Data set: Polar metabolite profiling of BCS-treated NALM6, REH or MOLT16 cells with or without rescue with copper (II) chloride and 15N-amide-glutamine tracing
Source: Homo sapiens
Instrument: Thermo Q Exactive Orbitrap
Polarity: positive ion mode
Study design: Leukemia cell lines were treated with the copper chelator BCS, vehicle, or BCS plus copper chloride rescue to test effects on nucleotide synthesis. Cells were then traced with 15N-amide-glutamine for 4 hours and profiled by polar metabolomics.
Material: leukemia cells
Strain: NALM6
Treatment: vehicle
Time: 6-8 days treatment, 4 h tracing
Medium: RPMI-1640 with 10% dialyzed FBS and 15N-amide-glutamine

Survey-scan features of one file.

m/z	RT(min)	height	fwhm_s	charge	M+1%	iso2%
157.109	14.69	1.1e5	29	-	-	-
355.153	14.69	9.7e4	77	-	-	-
391.051	14.69	9.4e4	20	-	-	-
828.253	14.69	9.2e4	9	-	-	-
436.340	14.69	6.5e4	193	-	-	-
263.104	14.69	6.0e4	26	-	-	-
73.063	14.69	6.0e4	9	-	-	-
175.113	14.71	4.7e5	8	-	-	-
185.121	14.71	1.4e5	24	-	-	-
241.064	14.71	8.0e4	15	-	-	-
175.145	14.74	6.1e4	26	-	-	-
327.007	14.76	1.5e5	471	-	-	-
994.302	14.76	8.5e4	21	-	-	-
161.096	14.76	6.7e4	462	-	-	-
279.158	14.79	3.2e5	528	-	-	-
157.134	14.81	7.4e4	462	-	-	-
144.138	14.84	7.0e4	458	-	-	-
184.181	14.86	7.9e4	391	-	-	-
710.645	14.86	6.2e4	9	-	-	-
521.065	14.89	2.2e5	18	1	21	-
543.048	14.89	7.8e4	15	-	-	-
218.186	15.35	7.4e4	118	-	-	-
142.948	15.38	1.2e5	277	-	-	-
220.925	15.46	6.9e4	269	-	-	-
403.043	15.48	6.5e4	20	-	-	-
434.955	15.84	1.1e5	22	-	-	-
478.919	15.84	7.7e4	22	-	-	-
456.937	15.87	3.3e5	22	1	16	-
429.999	15.87	1.4e5	20	-	-	-
450.929	15.87	6.2e4	22	-	-	-
399.249	15.92	3.0e5	469	-	-	-
113.107	16.15	3.0e5	485	-	-	-
207.098	16.15	7.3e4	39	-	-	-
111.092	16.28	1.8e5	472	-	-	-
246.000	16.33	6.6e4	170	-	-	-
304.898	16.39	1.2e5	240	-	-	-
396.914	16.41	1.1e5	224	-	-	-
391.959	16.44	8.2e4	251	-	-	-
798.994	16.49	9.8e4	28	1	32	-
212.165	16.57	1.5e5	465	-	-	-
315.173	16.62	1.2e5	315	-	-	-
230.175	16.64	6.1e4	421	-	-	-
382.875	17.01	9.5e4	250	-	-	-
155.107	17.06	6.8e4	449	-	-	-
172.133	17.08	2.0e5	459	-	-	-
276.195	17.11	1.5e5	465	-	-	-
322.909	17.14	1.3e5	263	-	-	-
400.886	17.16	1.1e5	263	-	-	-
176.103	17.19	4.9e5	36	-	-	-
289.247	17.21	1.1e5	113	-	-	-
257.967	17.29	7.1e4	185	-	-	-
335.944	17.29	6.1e4	197	-	-	-
278.902	17.45	8.9e4	216	-	-	-
280.982	17.50	9.8e4	228	-	-	-
393.946	17.50	6.4e4	155	-	-	-
274.993	17.52	1.3e5	194	-	-	-
346.980	17.52	8.0e4	199	-	-	-
256.983	17.60	1.2e5	191	-	-	-
233.967	17.63	8.5e4	152	-	-	-
140.959	17.63	8.1e4	234	-	-	-
390.876	17.70	6.1e4	143	-	-	-
218.936	17.73	6.6e4	232	-	-	-
311.944	17.76	1.1e5	200	-	-	-
334.960	17.86	6.8e4	212	-	-	-
378.899	17.91	1.4e5	158	-	-	-
198.001	17.96	1.2e5	172	-	-	-
351.936	17.99	2.6e5	177	-	-	-
375.936	18.01	2.3e5	225	-	-	-
452.880	18.04	1.7e5	164	-	-	-
120.972	18.12	6.3e4	137	-	-	-
221.017	18.14	1.1e5	263	-	-	-
440.942	18.17	1.2e5	42	1	19	-
124.087	18.22	3.0e5	6	-	-	-
297.959	18.22	1.9e5	180	-	-	-
273.959	18.27	1.2e5	144	-	-	-
274.943	18.27	7.2e4	135	-	-	-
315.969	18.27	6.8e4	87	-	-	-
418.892	18.33	8.5e4	129	1	28	-
124.087	18.38	4.3e5	6	-	-	-
197.017	18.40	1.7e5	186	-	-	-
374.902	18.43	4.3e5	149	-	-	-
161.050	18.43	1.4e5	177	-	-	-
119.040	18.43	1.1e5	147	1	15	-
244.932	18.43	9.8e4	243	-	-	-
438.840	18.48	1.3e5	79	1	24	26
344.890	18.51	6.9e4	164	-	-	-
375.902	18.51	6.8e4	113	-	-	-
143.040	18.58	3.9e5	219	-	-	-
219.983	18.58	7.0e4	81	-	-	-
144.928	18.61	5.5e5	85	-	-	-
296.925	18.61	2.5e5	51	-	-	-
186.944	18.61	2.3e5	43	-	-	-
164.930	18.61	1.5e5	137	-	-	-
422.865	18.61	1.1e5	81	-	-	-
266.914	18.61	9.9e4	40	-	-	-
226.936	18.64	1.5e5	19	-	-	-
218.949	18.64	1.5e5	19	-	-	-
202.922	18.64	1.3e5	36	-	-	-
362.896	18.64	1.2e5	19	-	-	-
202.934	18.64	1.0e5	20	-	-	-
